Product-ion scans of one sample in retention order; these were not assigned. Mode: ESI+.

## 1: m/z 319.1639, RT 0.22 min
major [20-100%]: 116.0703, 158.0908, 175.1181, 204.0977, 274.1396, 301.1491, 319.1596
minor [0-20%]: 70.0646, 84.0797, 136.9293, 144.0630, 216.1237, 229.1205, 256.1284

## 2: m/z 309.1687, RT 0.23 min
major [20-100%]: 84.0430, 84.0799, 97.0281, 114.0549, 128.0698, 130.0477, 130.0854, 138.0536, 170.0612, 225.1208, 226.0704, 246.0971, 274.0923, 292.1003

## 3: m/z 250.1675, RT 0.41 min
major [20-100%]: 137.0449, 176.0917, 232.1539
minor [0-20%]: 84.0793, 95.0595, 100.1110, 116.0717, 118.0646, 149.0691, 158.0754, 170.1178, 172.1349, 214.1417, 233.1558

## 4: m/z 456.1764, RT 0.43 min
major [20-100%]: 456.1712
minor [0-20%]: 110.0684, 173.0973, 179.0760, 187.1070, 220.1046, 279.1797, 305.1521, 313.1674, 345.1366, 390.2102, 391.2178, 438.1504, 439.1623

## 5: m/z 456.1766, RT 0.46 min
major [20-100%]: 456.1710
minor [0-20%]: 110.0696, 116.0698, 140.0719, 187.1053, 213.1277, 222.1155, 234.1193, 248.1414, 262.1552, 279.1794, 280.1845, 345.1342, 390.2087

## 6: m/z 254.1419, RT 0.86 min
major [20-100%]: 105.0692, 236.1284
minor [0-20%]: 84.0805, 112.0365, 120.0798, 134.0958, 148.0777, 148.1117, 152.0706, 158.9294, 176.1080, 209.1295, 218.1160, 237.1316

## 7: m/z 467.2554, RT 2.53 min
major [20-100%]: 362.2065, 467.2492
minor [0-20%]: 84.0810, 191.1178, 296.1611, 318.2166, 319.2236, 336.2327, 363.2083, 379.2679, 380.2188, 381.2508, 423.2579, 425.2384

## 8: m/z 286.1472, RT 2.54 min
major [20-100%]: 186.0903
minor [0-20%]: 91.0526, 130.0631, 131.0020, 146.0580, 147.0629, 156.0784, 158.0948, 168.0836, 170.0958, 187.0940, 226.9094, 262.9284, 280.9407

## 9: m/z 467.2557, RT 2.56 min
major [20-100%]: 362.2066, 467.2498
minor [0-20%]: 191.1168, 252.1707, 296.1569, 318.2167, 319.2173, 363.2085, 380.2186, 381.2512, 421.2464, 423.2608, 425.2397, 426.2400

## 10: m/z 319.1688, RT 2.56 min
major [20-100%]: 219.1119, 319.1644
minor [0-20%]: 83.0495, 84.0805, 101.0583, 110.0713, 116.0705, 119.0600, 120.0794, 132.0816, 145.0752, 173.1075, 220.1155, 248.0228

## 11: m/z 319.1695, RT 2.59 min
major [20-100%]: 119.0593, 219.1118
minor [0-20%]: 84.0794, 120.0774, 133.1006, 148.1090, 168.0924, 186.0262, 188.0636, 220.1146, 227.0663, 230.0139, 248.0186, 266.0361

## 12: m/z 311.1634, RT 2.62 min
major [20-100%]: 211.1068, 311.1592
minor [0-20%]: 84.0754, 95.0626, 148.1083, 149.0734, 175.0877, 193.0979, 209.1289, 224.9165, 225.1376, 293.1466, 295.0989, 309.1798

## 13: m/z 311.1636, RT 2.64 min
major [20-100%]: 193.0984, 209.1300, 211.1066, 309.1805, 311.1611
minor [0-20%]: 111.0558, 112.0367, 120.0804, 126.0542, 132.0776, 136.0376, 181.1014, 237.0441, 293.1531

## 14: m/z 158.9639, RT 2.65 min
major [20-100%]: 89.0382, 116.0484, 144.0434
minor [0-20%]: 72.9371, 97.9676, 140.9585, 158.9678

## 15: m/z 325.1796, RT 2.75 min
major [20-100%]: 207.1117, 225.1232, 325.1757
minor [0-20%]: 83.0467, 84.0804, 101.0577, 124.0632, 125.0728, 126.0542, 130.1219, 163.0878, 189.1007, 208.1137, 307.1661

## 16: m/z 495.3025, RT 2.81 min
major [20-100%]: 466.2693, 495.2953
minor [0-20%]: 100.0753, 112.1118, 155.1178, 225.0929, 253.0876, 271.0976, 350.1754, 421.2124, 452.2549, 467.2710, 478.2711, 479.2686

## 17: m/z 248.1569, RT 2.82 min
major [20-100%]: 155.1171, 210.0680, 225.0907
minor [0-20%]: 84.0793, 91.0531, 103.0533, 112.1120, 113.0691, 129.1394, 131.0490, 179.0833, 197.0952, 207.0791, 226.0930

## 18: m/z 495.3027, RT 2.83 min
major [20-100%]: 466.2693, 495.2959
minor [0-20%]: 100.0750, 112.1116, 129.1374, 155.1173, 213.0903, 225.0901, 350.1741, 421.2117, 452.2539, 467.2722, 478.2709, 479.2737

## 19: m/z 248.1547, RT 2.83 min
major [20-100%]: 84.0801, 155.1177, 225.0896, 226.0916
minor [0-20%]: 91.0535, 104.0585, 107.0477, 112.1103, 113.0702, 120.0561, 131.0480, 179.0849, 182.0701, 210.0664

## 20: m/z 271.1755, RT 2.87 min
major [20-100%]: 84.0791, 107.0487, 112.1111, 135.0432, 150.0667, 155.1166, 163.0749, 191.0694
minor [0-20%]: 113.0695, 121.0639, 165.0903, 177.0204, 206.1161, 247.0551

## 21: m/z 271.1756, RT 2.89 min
major [20-100%]: 84.0790, 107.0483, 112.1113, 121.0647, 135.0440, 150.0669, 155.1177, 163.0743, 165.0915, 191.0695
minor [0-20%]: 103.0540, 105.0695, 206.1156, 229.1987

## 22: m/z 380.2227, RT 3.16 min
major [20-100%]: 120.0807, 187.1431
minor [0-20%]: 84.0780, 86.0964, 101.0728, 110.0675, 126.1278, 142.1192, 143.1188, 188.0750, 188.1465, 225.1247, 266.1464, 331.2179

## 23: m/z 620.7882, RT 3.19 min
major [20-100%]: 393.9709, 475.9935, 477.9890, 540.0049, 558.0157
minor [0-20%]: 289.9425, 331.9553, 351.9598, 373.9638, 413.9781, 415.9724, 455.9879, 457.9801, 541.0063

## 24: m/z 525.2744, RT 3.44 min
major [20-100%]: 194.1176, 239.1393, 336.1861, 396.2250, 466.2163
minor [0-20%]: 84.0802, 120.0811, 136.0761, 240.1422, 358.1681, 397.2347, 465.2395, 483.2509, 508.2419

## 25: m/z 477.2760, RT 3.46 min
major [20-100%]: 116.0707, 120.0794, 187.1432, 215.1398, 263.1365
minor [0-20%]: 86.0963, 102.0522, 121.0833, 171.0766, 185.0798, 188.1463, 264.1412, 348.1230, 411.1389

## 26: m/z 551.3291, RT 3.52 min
major [20-100%]: 120.0805, 146.0805, 259.1634, 263.1389, 287.1585, 551.3235
minor [0-20%]: 86.0953, 114.0647, 116.0693, 129.1010, 191.0686, 215.1396, 248.1282, 361.2646

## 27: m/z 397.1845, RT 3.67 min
major [20-100%]: 234.1484
minor [0-20%]: 84.0796, 148.0755, 150.0916, 176.1070, 177.1106, 180.1015, 192.1028, 192.1367, 216.1355, 235.1520, 332.2185, 375.0813, 395.2573

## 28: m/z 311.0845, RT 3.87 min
major [20-100%]: 92.0487, 108.0438, 156.0106, 156.0760
minor [0-20%]: 127.0496, 141.0525, 154.0602, 155.0677, 157.0788, 173.0577, 218.0222, 230.0790, 245.1030, 311.0800

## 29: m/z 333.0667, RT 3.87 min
major [20-100%]: 257.1263, 333.0623
minor [0-20%]: 93.0694, 130.9980, 156.0768, 157.0818, 158.9285, 215.1180, 229.1355, 249.0926, 277.0837

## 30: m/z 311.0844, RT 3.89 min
major [20-100%]: 92.0487, 108.0436, 156.0106, 156.0760
minor [0-20%]: 127.0495, 141.0527, 154.0601, 155.0678, 157.0789, 173.0577, 218.0222, 230.0789, 245.1029, 311.0804

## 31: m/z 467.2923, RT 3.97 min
major [20-100%]: 84.0801, 194.1178, 239.1400, 350.2062, 368.2217
minor [0-20%]: 110.0697, 120.0788, 129.1035, 156.0769, 180.1018, 196.1340, 225.1584, 240.1410, 351.2116

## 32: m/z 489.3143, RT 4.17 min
major [20-100%]: 120.0797, 233.1636, 261.1591
minor [0-20%]: 86.0962, 95.0865, 110.0712, 116.0706, 157.0992, 159.1138, 169.1215, 229.1559, 234.1689, 262.1633, 489.3215

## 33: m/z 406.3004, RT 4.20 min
major [20-100%]: 95.0831, 145.0979, 157.1011, 173.1311, 195.1319, 239.1773, 323.2406, 335.2429, 341.2521, 353.2475, 370.2779, 371.2589, 388.2848, 404.2723

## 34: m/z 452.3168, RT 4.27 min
major [20-100%]: 110.0704, 156.0762, 406.3077, 452.3112
minor [0-20%]: 95.0600, 111.0723, 112.0844, 113.0957, 137.0463, 139.0480, 157.0764, 405.1949, 407.3099, 408.3224

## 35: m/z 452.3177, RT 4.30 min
major [20-100%]: 110.0701, 156.0765, 406.3068, 452.3132
minor [0-20%]: 83.0604, 95.0599, 130.9996, 157.0777, 159.1164, 185.1360, 199.1464, 201.1653, 407.3065, 408.3185

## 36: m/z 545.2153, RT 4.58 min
major [20-100%]: 543.3298
minor [0-20%]: 184.0726, 253.1960, 393.2081, 394.2129, 411.2144, 429.2276, 429.2983, 430.2300, 447.2382, 448.2358, 525.3105, 527.2003, 528.1983

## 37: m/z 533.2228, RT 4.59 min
major [20-100%]: 142.9372
minor [0-20%]: 144.9365, 162.0911, 413.2632, 415.3223, 417.2374, 418.2363, 429.2249, 430.2323, 435.2469, 447.2479, 465.2561, 531.3052, 531.3652

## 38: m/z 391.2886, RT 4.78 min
major [20-100%]: 133.1005, 135.1158, 147.1157, 159.1160, 161.1315, 173.1314, 337.2527, 355.2626, 356.2659
minor [0-20%]: 121.1004, 145.1001, 185.1316, 199.1476, 213.1632

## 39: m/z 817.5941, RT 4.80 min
major [20-100%]: 355.2629, 356.2660, 373.2730
minor [0-20%]: 159.1159, 161.1311, 313.2159, 319.2427, 337.2519, 338.2556, 343.2617, 357.2688, 374.2770, 391.2831

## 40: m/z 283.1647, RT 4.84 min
major [20-100%]: 121.1000, 173.1312, 187.1057, 191.1062, 197.1085, 200.1124, 206.1124, 215.1183, 224.1238, 233.1280
minor [0-20%]: 105.0697, 159.1158, 161.1299, 196.1075

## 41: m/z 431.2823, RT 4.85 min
major [20-100%]: 431.2764
minor [0-20%]: 109.0998, 135.1173, 145.0994, 149.1296, 159.1163, 161.1334, 199.1433, 213.1669, 355.2627, 356.2657, 428.3535, 429.2420, 429.3542

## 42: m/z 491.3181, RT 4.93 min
major [20-100%]: 429.2305, 447.2424, 465.2508, 466.2541, 483.2592
minor [0-20%]: 187.1473, 255.1708, 411.2202, 430.2324, 431.2806, 448.2450, 463.2336, 473.2964, 481.2403

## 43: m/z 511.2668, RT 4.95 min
major [20-100%]: 447.2416, 465.2527, 474.2585
minor [0-20%]: 355.2635, 411.2205, 429.2341, 438.2305, 445.2051, 448.2447, 465.7531, 466.2587, 473.2568, 474.7632, 483.2643

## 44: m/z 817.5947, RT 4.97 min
major [20-100%]: 355.2630, 356.2671, 373.2736, 374.2763, 391.2836
minor [0-20%]: 159.1156, 161.1319, 173.1311, 319.2413, 337.2523, 338.2565, 343.2639, 357.2699, 392.2878

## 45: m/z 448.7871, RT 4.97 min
major [20-100%]: 159.1157, 355.2625, 429.2297, 447.2421
minor [0-20%]: 135.1152, 147.1167, 161.1328, 195.1379, 215.1768, 337.2537, 356.2668, 411.2196, 430.2390, 445.2241

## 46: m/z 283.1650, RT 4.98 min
major [20-100%]: 159.1152, 197.1077, 206.1119, 215.1197, 224.1232, 233.1291
minor [0-20%]: 95.0849, 105.0690, 121.1014, 133.0991, 169.0963, 187.1002, 196.1073, 203.1006

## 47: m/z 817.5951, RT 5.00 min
major [20-100%]: 355.2629, 356.2672, 373.2732, 374.2761, 391.2845
minor [0-20%]: 159.1158, 161.1304, 193.1220, 207.1354, 319.2385, 337.2532, 357.2646, 375.2894, 392.2872

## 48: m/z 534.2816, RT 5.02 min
major [20-100%]: 447.2405, 448.2453, 465.2528, 466.2540, 483.2616
minor [0-20%]: 411.2243, 429.2297, 430.2287, 449.2452, 467.2502, 481.2408, 484.2624, 493.2455, 511.2605

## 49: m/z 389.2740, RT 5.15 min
major [20-100%]: 107.0845, 135.1173, 147.1153, 157.0992, 159.1168, 175.1099, 177.1254, 335.2367, 353.2462, 371.2614, 389.2684
minor [0-20%]: 149.1301, 171.1171, 173.1333

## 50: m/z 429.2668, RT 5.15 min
major [20-100%]: 429.2609
minor [0-20%]: 133.0999, 145.1013, 159.1188, 171.1163, 201.1669, 307.2236, 389.2685

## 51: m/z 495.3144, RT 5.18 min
major [20-100%]: 495.3092
minor [0-20%]: 147.1133, 433.2241, 445.2271, 447.2443, 451.2365, 464.2400, 465.2541

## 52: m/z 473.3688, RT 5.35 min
major [20-100%]: 413.2371, 431.2471, 449.2565, 465.2534
minor [0-20%]: 133.1016, 135.1142, 173.1308, 201.1645, 395.2250, 429.2281, 447.2383, 450.2643, 467.2682, 471.3080

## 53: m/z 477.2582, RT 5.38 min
major [20-100%]: 413.2365, 431.2460, 449.2569, 450.2599
minor [0-20%]: 287.1974, 395.2275, 396.2282, 414.2411, 432.2514, 447.2411, 451.2585, 465.2534, 467.2709, 475.3444

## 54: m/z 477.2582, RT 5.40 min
major [20-100%]: 431.2492, 432.2477, 449.2572, 450.2614
minor [0-20%]: 84.9624, 177.1644, 187.1494, 395.2244, 396.2336, 413.2379, 414.2368, 451.2743, 465.2562, 467.2586

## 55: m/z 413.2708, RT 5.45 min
major [20-100%]: 413.2650
minor [0-20%]: 81.0686, 93.0717, 107.0866, 147.1145, 149.1325, 161.1325, 162.9162, 211.1518, 310.9098, 352.8695, 357.2799

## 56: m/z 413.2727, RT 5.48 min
major [20-100%]: 413.2674
minor [0-20%]: 133.0980, 157.1000, 159.1152, 161.1345, 183.1182, 185.1283, 197.1318, 359.2680, 370.8833, 395.2948

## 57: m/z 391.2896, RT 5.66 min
major [20-100%]: 145.1004, 149.1318, 199.1476, 201.1628, 215.1789, 309.2570, 310.2604, 337.2520, 355.2624
minor [0-20%]: 147.1161, 159.1160, 161.1315, 213.1632, 227.1787

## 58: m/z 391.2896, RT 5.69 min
major [20-100%]: 145.1004, 149.1316, 199.1479, 215.1781, 309.2573, 310.2603, 337.2529, 355.2627
minor [0-20%]: 133.1003, 147.1157, 159.1157, 201.1638, 213.1618, 356.2659

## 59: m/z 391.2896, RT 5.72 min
major [20-100%]: 145.1005, 147.1166, 149.1315, 199.1477, 201.1630, 213.1629, 215.1797, 309.2574, 325.2520, 337.2525, 355.2614
minor [0-20%]: 107.0849, 159.1158, 161.1320

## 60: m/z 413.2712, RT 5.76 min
major [20-100%]: 119.0843, 411.2494, 413.2684
minor [0-20%]: 91.0552, 107.0840, 120.0873, 135.0804, 135.1175, 334.8365, 397.3154

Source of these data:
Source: Mus musculus
Mass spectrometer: maXis
Time: day 1 of C21
Treatment: control virus (no DREADD) with C21
Material: feces
Genotype: TH-Cre
